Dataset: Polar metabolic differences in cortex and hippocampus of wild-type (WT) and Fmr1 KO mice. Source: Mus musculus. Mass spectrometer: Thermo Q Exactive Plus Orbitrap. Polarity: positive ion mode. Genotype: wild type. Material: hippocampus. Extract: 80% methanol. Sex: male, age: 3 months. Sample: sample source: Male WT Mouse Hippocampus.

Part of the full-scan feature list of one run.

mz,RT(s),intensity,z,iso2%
843.646,538,2.6e5,-,-
814.417,538,2.1e5,-,-
582.060,538,1.9e5,-,-
211.056,538,1.6e5,-,-
345.077,538,1.5e5,-,-
228.232,538,1.5e5,-,-
149.057,539,6.7e5,-,-
184.057,539,4.0e5,-,-
185.111,539,3.5e5,-,-
689.046,540,6.3e5,-,-
130.045,540,4.2e5,-,-
194.117,540,3.8e5,-,-
617.696,540,2.8e5,-,-
136.049,540,2.8e5,-,-
115.087,540,2.5e5,-,-
76.040,540,2.3e5,-,-
340.027,540,1.6e5,-,-
259.190,540,1.4e5,-,-
130.065,540,1.4e5,-,-
81.045,540,1.4e5,-,-
168.044,542,3.1e5,-,-
84.042,542,2.6e5,-,-
89.043,542,2.4e5,-,-
336.140,542,2.0e5,-,-
892.677,542,1.6e5,-,-
107.049,542,1.4e5,-,-
83.061,543,7.3e5,-,-
113.071,543,6.1e5,-,-
173.021,543,5.0e5,-,-
93.045,543,4.5e5,-,-
95.061,543,3.8e5,-,-
688.971,543,3.1e5,-,-
242.126,543,2.3e5,-,-
284.053,543,1.8e5,-,-
218.113,543,1.6e5,-,-
730.734,543,1.5e5,-,-
224.103,545,6.5e5,-,-
116.071,545,4.9e5,-,-
157.074,545,3.7e5,-,-
450.018,545,3.0e5,-,-
249.054,545,2.2e5,-,-
893.033,545,1.6e5,-,-
212.091,545,1.5e5,-,-
98.060,546,2.9e5,-,-
114.055,546,1.9e5,-,-
225.131,546,1.8e5,-,-
264.039,546,1.5e5,-,-
759.180,548,3.2e5,-,-
688.893,548,2.1e5,-,-
776.114,548,1.9e5,-,-
422.105,548,1.7e5,-,-
187.001,548,1.1e5,-,-
689.123,549,3.7e5,-,-
617.822,549,3.4e5,-,-
808.327,549,3.3e5,-,-
188.055,549,2.2e5,-,-
360.060,549,1.2e5,-,-
112.051,550,7.1e5,-,-
706.225,550,3.0e5,-,-
799.137,550,2.4e5,-,-
615.154,550,2.3e5,-,-
378.071,550,2.2e5,-,-
706.511,550,1.7e5,-,-
287.123,550,1.0e5,-,-
215.102,552,3.0e5,-,-
310.113,552,2.8e5,-,-
245.061,552,2.4e5,-,-
408.090,552,2.0e5,-,-
274.092,552,1.8e5,-,-
405.009,552,1.6e5,-,-
618.448,552,1.3e5,-,-
198.076,552,1.1e5,-,-
249.063,553,3.0e5,-,-
113.000,553,2.8e5,-,-
270.100,553,2.6e5,-,-
746.466,553,2.3e5,-,-
292.102,553,2.2e5,-,-
458.080,553,1.7e5,-,-
843.863,553,1.6e5,-,-
96.045,553,1.5e5,-,-
190.107,553,1.4e5,-,-
164.128,553,9.6e4,-,-
150.027,553,8.6e4,-,-
212.043,555,6.4e5,-,-
138.055,555,6.3e5,-,-
205.082,555,2.5e5,-,-
271.104,555,2.5e5,-,-
758.981,555,1.8e5,-,-
297.034,555,1.7e5,-,-
689.202,555,1.5e5,-,-
347.025,555,1.5e5,-,-
168.065,555,1.4e5,-,-
630.071,555,1.2e5,-,-
126.055,555,1.1e5,-,-
617.948,556,5.4e5,-,-
97.029,556,5.0e5,-,-
245.113,556,3.7e5,-,-
282.118,556,2.9e5,-,-
97.076,556,1.8e5,-,-
722.981,558,2.0e5,-,-
215.154,558,1.3e5,-,-
192.032,559,6.9e5,-,-
759.080,559,3.0e5,-,-
326.046,559,1.2e5,-,-
172.116,559,8.7e4,-,-
213.160,559,6.6e4,-,-
146.027,560,3.1e5,-,-
759.181,560,2.9e5,-,-
618.323,560,2.2e5,-,-
171.005,560,1.2e5,-,-
759.330,562,2.0e5,-,-
466.062,562,1.4e5,-,-
371.036,562,1.3e5,-,-
618.073,563,4.0e5,-,-
799.242,563,1.6e5,-,-
262.103,565,3.4e5,-,-
799.138,565,2.5e5,-,-
843.309,565,2.1e5,-,-
259.129,565,1.2e5,-,-
89.071,565,7.1e4,-,-
843.365,566,3.0e5,-,-
759.281,566,2.9e5,-,-
220.004,566,2.8e5,-,-
148.071,566,2.1e5,-,-
305.027,566,2.1e5,-,-
191.066,566,1.9e5,-,-
798.926,566,1.4e5,-,-
164.008,568,4.5e5,-,-
723.078,568,2.7e5,-,-
843.532,568,2.1e5,-,-
424.064,568,1.5e5,-,-
175.083,568,1.4e5,-,-
343.012,568,1.2e5,-,-
690.302,568,1.2e5,-,-
205.022,568,1.0e5,-,-
490.073,569,5.3e5,1,-
723.173,569,2.4e5,-,-
799.085,569,1.9e5,-,-
330.129,569,1.5e5,-,-
215.154,569,1.4e5,-,-
232.101,569,8.8e4,-,-
799.032,571,2.8e5,-,-
235.092,571,2.5e5,-,-
384.115,571,2.1e5,-,-
284.197,571,1.3e5,-,-
422.978,571,9.9e4,-,-
214.099,571,9.5e4,-,-
823.759,571,7.9e4,-,-
759.130,572,2.8e5,-,-
162.112,572,1.3e5,-,-
120.966,572,1.1e5,-,-
116.107,572,7.6e4,-,-
338.076,573,3.9e5,-,-
843.475,573,3.3e5,-,-
843.255,573,2.2e5,-,-
933.722,573,1.4e5,-,-
806.615,573,9.0e4,-,-
308.072,573,7.6e4,-,-
247.129,575,5.8e5,-,-
384.149,575,2.3e5,-,-
746.468,575,1.7e5,-,-
241.049,575,1.6e5,-,-
308.084,575,1.5e5,-,-
545.987,575,1.4e5,-,-
299.970,575,1.3e5,-,-
142.021,575,7.8e4,-,-
276.084,576,2.2e5,-,-
502.945,576,2.0e5,-,-
813.358,576,1.8e5,-,-
688.972,576,1.3e5,-,-
379.936,576,1.1e5,-,-
759.430,576,1.1e5,-,-
772.741,578,2.1e5,-,-
221.077,578,1.9e5,-,-
293.098,578,1.3e5,-,-
618.198,579,3.6e5,-,-
858.376,579,1.8e5,-,-
158.951,579,1.1e5,-,-
213.016,579,8.1e4,-,-
203.007,581,1.7e5,-,-
417.377,581,6.9e4,-,-
459.902,582,3.2e5,-,-
161.980,582,9.1e4,-,-
259.957,582,8.7e4,-,-
146.980,584,4.8e5,-,-
256.928,584,3.0e5,-,-
144.102,584,2.7e5,-,-
268.103,584,2.6e5,-,-
414.884,584,1.2e5,-,-
176.961,585,6.5e5,-,-
416.860,585,5.3e5,-,-
336.894,585,3.3e5,-,-
702.722,585,2.2e5,-,-
772.941,585,1.8e5,-,-
103.956,585,1.8e5,-,-
248.088,585,1.4e5,-,-
708.357,585,1.1e5,-,-
279.093,585,1.0e5,-,-
306.095,585,1.0e5,-,-
112.051,586,6.7e5,-,-
